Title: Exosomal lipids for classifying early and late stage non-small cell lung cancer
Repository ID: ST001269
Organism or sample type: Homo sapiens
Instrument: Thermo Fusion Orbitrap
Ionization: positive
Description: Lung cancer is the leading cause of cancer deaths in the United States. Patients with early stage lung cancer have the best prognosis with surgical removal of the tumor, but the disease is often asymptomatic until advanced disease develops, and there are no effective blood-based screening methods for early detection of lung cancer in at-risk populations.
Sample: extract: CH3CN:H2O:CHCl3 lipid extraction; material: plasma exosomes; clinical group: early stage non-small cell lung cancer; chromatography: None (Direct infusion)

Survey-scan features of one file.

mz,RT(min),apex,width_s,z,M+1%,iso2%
696.846,0.87,3.5e4,81,-,-,-
703.867,0.87,3.2e4,81,-,-,-
785.653,0.87,2.7e4,59,-,-,-
531.408,0.96,3.3e4,65,-,-,-
815.700,0.96,2.9e4,65,-,-,-
835.757,0.96,2.6e4,59,-,-,-
600.882,1.23,3.3e4,49,-,-,-
460.924,1.59,2.5e4,32,-,-,-
832.583,1.59,1.9e4,32,-,-,-
288.922,1.68,4.7e4,97,-,-,-
220.935,1.68,2.8e4,59,-,-,-
229.216,1.68,2.4e4,38,-,-,-
232.908,1.68,1.8e4,43,-,-,-
235.206,1.86,3.6e5,49,1,13,-
472.902,1.86,4.0e4,81,-,-,-
217.195,1.86,2.8e4,32,-,-,-
284.910,1.95,5.3e4,97,-,-,-
195.174,1.95,2.6e4,38,-,-,-
564.447,2.04,3.3e4,49,-,-,-
181.122,2.04,3.0e4,97,-,-,-
368.883,2.04,2.9e4,86,-,-,-
161.096,2.13,9.5e4,43,-,-,-
583.470,2.13,4.3e4,49,-,-,-
227.955,2.13,3.0e4,65,-,-,-
300.290,2.13,2.9e4,59,-,-,-
404.915,2.13,2.8e4,65,-,-,-
225.148,2.22,5.6e4,49,-,-,-
211.133,2.22,3.7e4,43,-,-,-
201.089,2.22,2.7e4,49,-,-,-
342.869,2.22,2.7e4,86,-,-,-
271.319,2.22,2.6e4,32,-,-,-
338.342,2.31,5.4e6,59,-,-,-
195.102,2.31,1.1e6,49,1,10,-
244.263,2.31,1.1e6,59,1,14,-
520.333,2.31,5.0e5,49,1,21,-
272.295,2.31,4.0e5,54,1,16,-
209.117,2.31,3.1e5,43,1,10,-
564.359,2.31,2.9e5,54,1,31,-
327.201,2.31,2.4e5,32,-,-,-
331.224,2.31,1.6e5,43,1,19,-
608.385,2.31,1.6e5,43,1,23,-
560.328,2.31,1.5e5,54,1,23,-
472.275,2.31,1.2e5,49,1,21,-
694.496,2.31,9.1e4,43,1,37,-
256.175,2.31,8.9e4,49,-,-,-
217.084,2.31,7.4e4,43,-,-,-
411.431,2.31,6.5e4,54,-,-,-
233.154,2.31,6.1e4,43,-,-,-
271.274,2.31,5.9e4,49,-,-,-
692.406,2.31,5.2e4,54,-,-,-
281.175,2.31,5.1e4,38,-,-,-
332.316,2.31,4.6e4,59,-,-,-
205.159,2.31,4.4e4,54,-,-,-
193.159,2.31,4.3e4,65,-,-,-
906.710,2.31,4.2e4,43,-,-,-
474.291,2.31,4.0e4,65,-,-,-
700.484,2.31,4.0e4,59,-,-,-
656.458,2.31,3.9e4,59,-,-,-
430.265,2.31,3.9e4,49,-,-,-
302.269,2.31,3.8e4,65,-,-,-
223.096,2.31,3.7e4,54,-,-,-
220.182,2.31,3.3e4,76,-,-,-
562.343,2.31,3.3e4,59,-,-,-
258.170,2.31,3.2e4,32,-,-,-
247.169,2.31,3.2e4,43,-,-,-
207.102,2.31,3.1e4,38,-,-,-
410.472,2.31,3.0e4,103,-,-,-
388.342,2.31,2.9e4,49,-,-,-
612.496,2.31,2.9e4,38,-,-,-
832.563,2.31,2.5e4,27,-,-,-
1215.746,2.31,2.3e4,49,-,-,-
219.174,2.40,2.0e6,49,1,14,-
193.122,2.40,1.4e6,43,1,10,-
432.280,2.40,1.0e6,38,1,19,-
388.254,2.40,9.9e5,32,1,16,-
221.154,2.40,8.1e5,43,1,13,-
476.307,2.40,7.3e5,49,1,22,-
344.228,2.40,5.3e5,43,1,12,-
249.185,2.40,2.9e5,38,1,14,-
255.159,2.40,2.4e5,43,1,14,-
692.480,2.40,2.3e5,32,1,41,-
179.107,2.40,2.3e5,38,-,-,-
300.202,2.40,2.1e5,49,-,-,-
529.462,2.40,2.1e5,43,1,34,-
371.228,2.40,2.1e5,27,-,-,-
333.204,2.40,1.7e5,38,1,19,-
217.159,2.40,1.7e5,54,-,-,-
283.190,2.40,1.5e5,43,-,-,-
516.302,2.40,1.5e5,43,1,24,-
223.133,2.40,1.5e5,38,-,-,-
239.128,2.40,1.4e5,43,-,-,-
304.285,2.40,1.3e5,49,-,-,-
225.112,2.40,1.3e5,43,-,-,-
736.543,2.40,1.3e5,59,-,-,-
604.354,2.40,1.3e5,49,1,30,-
207.174,2.40,1.0e5,43,-,-,-
303.193,2.40,9.8e4,38,-,-,-
251.164,2.40,9.8e4,43,-,-,-
271.154,2.40,9.6e4,43,-,-,-
241.143,2.40,9.5e4,43,-,-,-
648.380,2.40,9.4e4,49,-,-,-
701.410,2.40,8.9e4,27,-,-,-
369.384,2.40,8.6e4,43,-,-,-
253.180,2.40,8.4e4,43,-,-,-
283.175,2.40,8.2e4,54,-,-,-
299.185,2.40,8.1e4,43,-,-,-
265.180,2.40,8.1e4,43,-,-,-
415.254,2.40,8.0e4,38,-,-,-
269.138,2.40,7.8e4,38,-,-,-
275.162,2.40,7.7e4,49,-,-,-
237.149,2.40,7.4e4,43,-,-,-
428.249,2.40,7.2e4,43,-,-,-
191.107,2.40,6.8e4,43,-,-,-
267.195,2.40,6.6e4,43,-,-,-
272.258,2.40,6.2e4,54,-,-,-
313.201,2.40,5.8e4,43,-,-,-
203.143,2.40,5.8e4,43,-,-,-
267.159,2.40,5.8e4,43,-,-,-
269.175,2.40,5.6e4,43,-,-,-
253.143,2.40,5.2e4,43,-,-,-
263.164,2.40,4.9e4,43,-,-,-
189.164,2.40,4.8e4,43,-,-,-
295.190,2.40,4.8e4,49,-,-,-
317.209,2.40,4.8e4,43,-,-,-
285.170,2.40,4.7e4,43,-,-,-
197.117,2.40,4.6e4,54,-,-,-
518.317,2.40,4.4e4,59,-,-,-
744.511,2.40,4.1e4,49,-,-,-
359.256,2.40,4.0e4,43,-,-,-
227.128,2.40,4.0e4,38,-,-,-
257.138,2.40,4.0e4,38,-,-,-
207.138,2.40,3.9e4,49,-,-,-
297.170,2.40,3.9e4,32,-,-,-
195.138,2.40,3.8e4,59,-,-,-
328.248,2.40,3.8e4,32,-,-,-
255.123,2.40,3.7e4,38,-,-,-
200.237,2.40,3.6e4,49,-,-,-
386.238,2.40,3.6e4,54,-,-,-
305.172,2.40,3.5e4,43,-,-,-
325.201,2.40,3.5e4,22,-,-,-
211.096,2.40,3.3e4,59,-,-,-
180.138,2.40,3.2e4,27,-,-,-
608.473,2.40,3.2e4,22,-,-,-
237.185,2.40,3.2e4,43,-,-,-
223.169,2.40,3.1e4,65,-,-,-
256.263,2.40,3.1e4,76,-,-,-
612.432,2.40,3.0e4,43,-,-,-
277.216,2.49,1.9e5,32,-,-,-
369.199,2.49,8.3e4,16,-,-,-
279.232,2.49,7.8e4,27,-,-,-
311.222,2.49,6.5e4,38,-,-,-
281.211,2.49,6.3e4,38,-,-,-
505.174,2.49,5.4e4,65,-,-,-
309.206,2.49,5.4e4,32,-,-,-
309.242,2.49,5.1e4,38,-,-,-
279.195,2.49,4.8e4,38,-,-,-
341.232,2.49,4.7e4,22,-,-,-
641.149,2.49,4.7e4,108,-,-,-
473.399,2.49,4.2e4,22,-,-,-
236.177,2.49,4.0e4,38,-,-,-
384.223,2.49,3.7e4,38,-,-,-
297.206,2.49,3.6e4,32,-,-,-
569.454,2.49,3.5e4,27,-,-,-
251.201,2.49,2.8e4,38,-,-,-
219.080,2.76,5.7e2,65,-,-,-
202.073,2.76,4.8e2,29,-,-,-
202.078,2.86,5.5e5,23,-,-,-
1215.721,2.86,1.1e3,23,-,-,-
203.087,2.86,7.3e2,53,-,-,-
460.395,2.86,5.5e2,23,-,-,-
193.101,2.86,2.6e2,53,-,-,-
202.078,2.96,5.4e5,29,-,-,-
204.093,2.96,7.2e3,70,-,-,-
201.070,2.96,1.7e3,23,-,-,-
1587.910,2.96,1.1e3,23,-,-,-
1215.803,2.96,9.2e2,59,-,-,-
190.065,2.96,8.9e2,65,-,-,-
345.813,2.96,8.6e2,18,-,-,-
778.083,2.96,7.5e2,23,-,-,-
216.081,2.96,6.9e2,65,-,-,-
778.075,2.96,6.1e2,23,-,-,-
345.816,2.96,5.5e2,23,-,-,-
460.423,2.96,4.8e2,59,-,-,-
187.219,2.96,2.9e2,35,-,-,-
202.078,3.06,5.5e5,18,-,-,-
173.449,3.06,2.0e3,47,-,-,-
214.065,3.06,1.1e3,65,-,-,-
192.093,3.06,1.1e3,65,-,-,-
1215.825,3.06,1.0e3,53,-,-,-
460.430,3.06,5.3e2,59,-,-,-
345.835,3.06,5.0e2,53,-,-,-
1588.008,3.06,4.7e2,59,-,-,-
218.073,3.06,4.1e2,65,-,-,-
203.089,3.06,3.8e2,59,-,-,-
778.118,3.06,3.2e2,59,-,-,-
1216.157,3.16,1.0e3,41,-,-,-
1216.066,3.16,7.9e2,35,-,-,-
206.105,3.16,6.1e2,53,-,-,-
200.062,3.16,4.9e2,59,-,-,-
202.084,3.16,4.0e2,47,-,-,-
